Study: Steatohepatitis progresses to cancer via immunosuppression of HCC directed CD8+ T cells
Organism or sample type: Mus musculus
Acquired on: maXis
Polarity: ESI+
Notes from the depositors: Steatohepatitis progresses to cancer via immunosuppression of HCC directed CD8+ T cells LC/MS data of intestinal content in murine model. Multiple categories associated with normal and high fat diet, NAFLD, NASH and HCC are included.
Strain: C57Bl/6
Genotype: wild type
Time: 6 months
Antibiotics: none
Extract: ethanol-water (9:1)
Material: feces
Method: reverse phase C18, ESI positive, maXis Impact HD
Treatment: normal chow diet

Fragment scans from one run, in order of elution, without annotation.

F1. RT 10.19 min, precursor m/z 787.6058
abundant, over 50%: 184.071. low abundance, up to 15%: 124.999; 185.076; 783.566; 784.577; 787.602.

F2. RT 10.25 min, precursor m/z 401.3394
abundant, over 50%: 137.058; 177.088. less abundant, 15 to 50%: 138.065; 151.071; 233.155; 277.214; 353.191; 399.292. low abundance, up to 15%: 86.096; 97.090; 163.076; 167.151; 171.036; 179.102; 191.013; 193.120; 251.088; 275.197; 302.172; 308.202; 314.217; 315.182; 335.160; 337.184; 338.243; 378.199; 383.419; 399.150.

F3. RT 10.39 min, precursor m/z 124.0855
abundant, over 50%: 124.084. low abundance, up to 15%: 115.963.

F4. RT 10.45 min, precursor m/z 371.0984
abundant, over 50%: 285.007; 355.069. less abundant, 15 to 50%: 356.075; 371.097. low abundance, up to 15%: 91.056; 114.052; 121.099; 133.084; 149.039; 169.010; 197.160; 215.180; 226.104; 265.013; 266.255; 267.001; 283.028; 299.060; 301.053; 301.142; 303.002; 330.254; 330.315; 333.269; 356.961; 357.058; 369.277; 369.305.

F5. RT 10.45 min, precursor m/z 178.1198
abundant, over 50%: 119.047; 135.093; 155.946. less abundant, 15 to 50%: 84.044; 96.937; 120.039.

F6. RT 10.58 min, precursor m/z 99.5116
abundant, over 50%: 99.512. less abundant, 15 to 50%: 88.022; 88.504; 97.010. low abundance, up to 15%: 90.503.

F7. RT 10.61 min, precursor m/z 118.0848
abundant, over 50%: 118.085. low abundance, up to 15%: 94.942.

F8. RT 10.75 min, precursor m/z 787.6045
abundant, over 50%: 184.071. low abundance, up to 15%: 124.998; 185.075; 783.575; 784.577; 787.606.

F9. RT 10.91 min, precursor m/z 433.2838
abundant, over 50%: 433.285. less abundant, 15 to 50%: 216.137; 375.201. low abundance, up to 15%: 173.064; 182.011; 184.070; 187.068; 188.107; 199.028; 202.120; 203.118; 217.131; 231.146; 232.151; 241.127; 264.270; 282.018; 319.146; 333.161; 342.181; 358.181; 361.196; 372.194; 377.210; 389.319; 400.267; 403.248; 416.248.

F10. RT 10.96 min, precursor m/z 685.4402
abundant, over 50%: 685.435. low abundance, up to 15%: 101.058; 102.066; 165.015; 175.147; 264.157; 268.164; 270.281; 274.250; 331.138; 355.261; 357.195; 383.371; 422.737; 449.954; 478.332; 552.339; 586.174; 589.529; 633.184; 643.594; 649.453; 664.458; 666.458; 682.393; 683.448; 683.515; 683.566.

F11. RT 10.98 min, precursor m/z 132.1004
abundant, over 50%: 86.096; 132.099. low abundance, up to 15%: 97.008; 115.963; 123.959.

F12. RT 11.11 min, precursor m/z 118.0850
abundant, over 50%: 118.085. low abundance, up to 15%: 98.949.

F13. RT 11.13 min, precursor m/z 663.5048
abundant, over 50%: 522.486. less abundant, 15 to 50%: 439.203; 495.263; 523.491; 551.332; 607.395; 663.513. low abundance, up to 15%: 137.105; 253.212; 294.279; 299.259; 308.285; 315.837; 326.311; 327.073; 337.271; 383.142; 384.150; 440.208; 523.429; 524.485; 525.495; 552.330; 600.561; 608.387; 629.784; 660.557; 661.540.

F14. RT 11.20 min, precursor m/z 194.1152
abundant, over 50%: 194.113. less abundant, 15 to 50%: 106.074; 135.043. low abundance, up to 15%: 117.077; 129.046.

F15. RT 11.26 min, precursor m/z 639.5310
abundant, over 50%: 637.518; 639.531. low abundance, up to 15%: 133.091; 163.149; 190.079; 219.945; 230.152; 235.172; 271.285; 282.279; 288.162; 323.297; 330.245; 349.020; 356.348; 360.072; 362.230; 363.182; 456.942; 492.131; 495.493; 509.259; 531.328; 538.149; 574.532; 618.543; 633.831; 636.500.

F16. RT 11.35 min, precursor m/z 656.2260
abundant, over 50%: 74.956; 89.059; 147.099; 149.126; 165.155; 223.066; 262.007; 334.153; 355.065; 359.182; 398.382; 445.118; 478.228; 512.429; 523.885; 653.363; 654.495. less abundant, 15 to 50%: 133.101; 150.090; 163.132; 241.072; 247.239; 295.223; 371.111; 372.086; 495.337; 610.548; 619.529.

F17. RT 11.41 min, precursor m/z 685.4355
abundant, over 50%: 685.436. low abundance, up to 15%: 137.063; 184.069; 252.058; 255.268; 293.835; 307.265; 328.744; 402.931; 417.481; 440.210; 478.100; 492.832; 496.276; 497.267; 552.356; 553.328; 603.151; 609.393; 625.576; 642.562; 643.595; 643.934; 665.451; 666.468; 674.614; 682.561; 683.561.

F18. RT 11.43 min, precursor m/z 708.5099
abundant, over 50%: 495.267; 551.329; 663.452; 708.515. less abundant, 15 to 50%: 184.071; 327.076; 439.201; 496.270; 607.388; 608.387; 664.455. low abundance, up to 15%: 185.071; 187.072; 251.047; 383.133; 384.141; 440.200; 441.201; 497.270; 551.257; 552.328; 553.334; 565.507; 607.326; 705.551; 705.594; 706.533; 706.591.

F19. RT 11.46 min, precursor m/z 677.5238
abundant, over 50%: 536.503; 538.516. less abundant, 15 to 50%: 495.267; 537.507; 539.525; 551.323; 607.389; 663.448; 664.462; 677.518. low abundance, up to 15%: 184.072; 253.213; 266.279; 270.278; 284.290; 308.294; 327.074; 383.138; 429.271; 439.202; 440.190; 496.272; 518.488; 519.492; 520.521; 521.520; 552.326; 608.400.

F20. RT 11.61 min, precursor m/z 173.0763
abundant, over 50%: 173.076. less abundant, 15 to 50%: 130.061. low abundance, up to 15%: 87.046; 132.098; 140.972.

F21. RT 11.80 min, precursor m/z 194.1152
abundant, over 50%: 194.113. low abundance, up to 15%: 104.111; 123.088; 135.048; 135.093; 137.033; 151.097; 166.986; 177.073.

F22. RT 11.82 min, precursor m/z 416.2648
abundant, over 50%: 395.750; 404.756. less abundant, 15 to 50%: 174.009; 184.073; 394.244; 396.751; 397.259; 405.259; 405.755; 406.251. low abundance, up to 15%: 146.009; 146.056; 183.037; 206.976; 235.973; 236.989; 258.074; 282.812; 380.236; 385.733; 386.742; 394.766; 395.985; 396.202; 397.746; 403.262; 405.306; 416.259.

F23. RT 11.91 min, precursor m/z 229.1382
abundant, over 50%: 229.137. low abundance, up to 15%: 119.974; 163.962.

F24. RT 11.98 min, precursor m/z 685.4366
abundant, over 50%: 685.436. less abundant, 15 to 50%: 184.068. low abundance, up to 15%: 87.043; 117.090; 133.099; 168.208; 186.129; 253.103; 281.089; 286.724; 328.735; 401.296; 427.240; 478.371; 500.374; 501.435; 550.529; 603.189; 615.036; 643.577; 667.576; 681.022; 681.551; 681.615; 682.537; 682.952; 683.449; 683.547.

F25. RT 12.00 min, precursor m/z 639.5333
abundant, over 50%: 637.516; 639.532. low abundance, up to 15%: 143.085; 163.099; 190.163; 225.247; 264.267; 282.278; 318.305; 324.022; 330.250; 350.195; 374.264; 377.272; 394.367; 495.427; 501.426; 551.505; 559.750; 589.280; 620.601; 621.610; 622.598; 624.434; 636.397; 636.500; 636.550; 637.838.

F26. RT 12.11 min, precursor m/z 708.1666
abundant, over 50%: 708.170. less abundant, 15 to 50%: 706.482. low abundance, up to 15%: 184.071; 223.063; 225.039; 267.994; 281.042; 299.059; 301.061; 344.006; 355.068; 356.067; 357.067; 358.060; 361.023; 372.103; 373.098; 374.102; 431.078; 446.122; 447.120; 495.264; 551.324; 552.341; 607.389; 663.453; 704.572; 706.131.

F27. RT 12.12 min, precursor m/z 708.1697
abundant, over 50%: 708.170. low abundance, up to 15%: 184.071; 223.057; 224.063; 225.037; 268.992; 300.063; 301.060; 355.070; 356.068; 357.062; 358.067; 360.026; 371.096; 373.103; 375.099; 439.196; 446.120; 447.112; 449.116; 607.402; 663.459; 704.536; 705.574; 706.151; 706.447; 706.482; 706.555.

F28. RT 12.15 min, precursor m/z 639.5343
abundant, over 50%: 639.533. less abundant, 15 to 50%: 318.308; 622.612; 636.518; 637.516. low abundance, up to 15%: 113.128; 137.098; 174.069; 184.074; 214.079; 236.154; 264.267; 265.253; 293.187; 310.126; 310.286; 339.188; 340.353; 391.223; 470.792; 583.402; 589.349; 603.605; 620.591; 622.400; 623.612; 630.439; 633.651.

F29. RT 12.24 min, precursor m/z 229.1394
abundant, over 50%: 229.140. low abundance, up to 15%: 113.127; 130.084; 145.955; 161.118; 184.890; 186.937; 186.979; 189.083; 190.894; 204.102; 212.117; 226.088.

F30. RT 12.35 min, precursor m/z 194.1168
abundant, over 50%: 194.113. low abundance, up to 15%: 135.041; 151.080; 165.104; 175.116.

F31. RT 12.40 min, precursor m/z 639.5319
abundant, over 50%: 639.532. less abundant, 15 to 50%: 637.518. low abundance, up to 15%: 133.100; 134.029; 149.131; 171.112; 178.162; 213.125; 214.106; 226.932; 264.267; 282.271; 283.272; 286.253; 300.300; 306.276; 318.296; 522.542; 572.523; 622.627; 623.619; 629.474; 632.003; 636.498; 636.536; 637.205; 637.425; 637.467.

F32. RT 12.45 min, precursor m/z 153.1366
abundant, over 50%: 153.140. low abundance, up to 15%: 115.962; 135.097.

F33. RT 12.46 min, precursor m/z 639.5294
abundant, over 50%: 639.533. less abundant, 15 to 50%: 637.521. low abundance, up to 15%: 117.093; 121.101; 125.134; 133.102; 137.135; 175.151; 179.036; 189.158; 227.055; 264.274; 267.261; 330.263; 331.249; 332.273; 333.266; 345.265; 359.330; 578.586; 593.434; 622.443; 636.406; 636.477; 636.531; 636.942; 637.185; 637.765.

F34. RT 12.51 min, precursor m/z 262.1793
abundant, over 50%: 155.088; 175.083; 189.091; 219.989. less abundant, 15 to 50%: 117.959; 168.947; 173.078; 174.056; 189.063; 221.121; 235.892; 244.866; 256.088.

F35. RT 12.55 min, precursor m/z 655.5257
abundant, over 50%: 655.525. low abundance, up to 15%: 119.082; 137.135; 179.143; 181.112; 187.127; 234.145; 234.174; 257.132; 257.925; 259.204; 264.115; 274.981; 309.288; 310.278; 341.297; 355.268; 385.232; 443.305; 465.340; 485.389; 549.341; 589.509; 637.587; 651.948; 652.492; 652.527; 653.533.

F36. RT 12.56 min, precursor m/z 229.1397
abundant, over 50%: 229.140. low abundance, up to 15%: 115.962; 117.982; 119.974; 141.970; 184.896; 189.106.

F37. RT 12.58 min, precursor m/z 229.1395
abundant, over 50%: 229.137. less abundant, 15 to 50%: 141.981; 163.966. low abundance, up to 15%: 82.071; 150.072; 158.034; 171.097; 172.035; 183.148; 184.882; 186.983; 189.049; 200.969; 212.127.

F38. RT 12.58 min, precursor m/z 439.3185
abundant, over 50%: 173.019; 439.321. low abundance, up to 15%: 118.964; 174.027; 174.991; 182.992; 191.030; 214.997; 226.954; 231.209; 239.144; 240.105; 245.115; 295.147; 300.136; 331.173; 340.175; 340.323; 359.189; 363.216; 376.197; 394.053; 397.297; 397.726; 427.737; 437.188; 437.233.

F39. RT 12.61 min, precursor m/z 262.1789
abundant, over 50%: 262.177. less abundant, 15 to 50%: 150.096; 222.875. low abundance, up to 15%: 110.096; 112.080; 115.967; 123.044; 164.104; 174.065; 220.175; 221.170; 233.894; 243.885; 244.115; 245.153; 245.876; 251.916.

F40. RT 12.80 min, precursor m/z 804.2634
abundant, over 50%: 184.074; 804.269. less abundant, 15 to 50%: 138.102; 146.982; 259.162; 264.260; 802.539; 802.615. low abundance, up to 15%: 101.069; 217.178; 231.210; 267.996; 314.732; 361.271; 389.107; 409.264; 415.330; 505.217; 521.511; 536.173; 623.948; 635.506; 729.577; 754.031; 800.600; 801.528; 801.569; 801.908.

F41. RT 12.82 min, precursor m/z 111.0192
abundant, over 50%: 88.005; 97.007; 106.013. less abundant, 15 to 50%: 78.999; 83.995; 98.013; 100.014; 109.010. low abundance, up to 15%: 89.000.

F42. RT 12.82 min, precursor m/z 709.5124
abundant, over 50%: 495.265; 551.324; 607.392; 663.452; 709.513. less abundant, 15 to 50%: 184.069; 383.140; 439.202; 440.206; 496.273; 552.333; 608.391; 664.457. low abundance, up to 15%: 251.042; 327.072; 384.139; 441.207; 538.532; 553.331; 591.350; 609.394; 647.417; 665.465; 705.579; 706.146; 706.481; 706.821; 707.575.

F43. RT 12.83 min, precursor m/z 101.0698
abundant, over 50%: 101.070. low abundance, up to 15%: 89.001.

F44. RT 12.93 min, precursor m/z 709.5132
abundant, over 50%: 607.385; 663.456; 709.518. less abundant, 15 to 50%: 184.072; 439.206; 440.202; 495.262; 551.326; 552.332; 608.387; 664.468. low abundance, up to 15%: 85.100; 185.074; 186.075; 251.041; 313.270; 327.072; 383.140; 384.145; 496.269; 497.268; 642.517; 665.460; 705.598; 706.142; 706.492; 706.583; 707.516.

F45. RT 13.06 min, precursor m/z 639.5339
abundant, over 50%: 639.530. less abundant, 15 to 50%: 637.508. low abundance, up to 15%: 81.065; 99.080; 137.099; 155.068; 163.069; 213.141; 245.228; 270.324; 280.269; 282.284; 322.285; 333.271; 380.250; 391.261; 397.352; 400.732; 573.502; 578.510; 578.571; 612.978; 615.969; 621.416; 636.154; 636.494; 636.940; 637.183.

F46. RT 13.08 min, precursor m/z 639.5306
abundant, over 50%: 639.534. less abundant, 15 to 50%: 637.521. low abundance, up to 15%: 82.943; 146.061; 237.218; 239.141; 254.137; 263.245; 267.123; 267.219; 269.096; 294.161; 302.713; 319.259; 337.228; 337.277; 351.739; 375.099; 578.514; 578.589; 601.521; 604.366; 616.983; 633.962; 636.474; 636.534; 636.948; 637.427.

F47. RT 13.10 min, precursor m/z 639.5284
abundant, over 50%: 639.530. less abundant, 15 to 50%: 637.512. low abundance, up to 15%: 97.098; 164.926; 263.091; 265.108; 292.231; 305.092; 308.242; 339.285; 386.921; 483.398; 496.820; 521.516; 555.532; 573.424; 578.512; 579.525; 582.363; 619.577; 624.584; 636.434; 636.491; 636.535; 636.918; 636.960; 637.432; 637.697.

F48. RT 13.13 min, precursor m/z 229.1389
abundant, over 50%: 229.137. low abundance, up to 15%: 86.097; 145.956; 148.085; 149.067; 163.961; 184.887; 186.973; 188.972; 189.117.

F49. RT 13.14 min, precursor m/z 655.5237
abundant, over 50%: 308.259; 655.530. less abundant, 15 to 50%: 145.062; 233.221; 280.259; 330.260; 395.287; 413.296; 637.505; 653.513. low abundance, up to 15%: 106.050; 111.077; 121.099; 251.236; 281.273; 282.271; 298.274; 309.253; 326.261; 331.263; 399.289; 431.310; 550.478; 551.481; 610.422; 635.562; 638.505; 638.539.

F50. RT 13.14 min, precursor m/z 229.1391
abundant, over 50%: 229.139. less abundant, 15 to 50%: 145.955. low abundance, up to 15%: 82.066; 91.977; 116.973; 119.974; 137.074; 163.965; 173.091; 186.980; 187.098; 190.096; 201.131; 201.979; 204.092.

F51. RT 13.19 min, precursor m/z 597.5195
abundant, over 50%: 595.505; 597.522. low abundance, up to 15%: 142.934; 144.933; 167.095; 231.013; 238.200; 249.253; 256.235; 266.281; 324.058; 512.280; 531.282; 578.495; 594.507; 594.630; 595.316; 595.399.
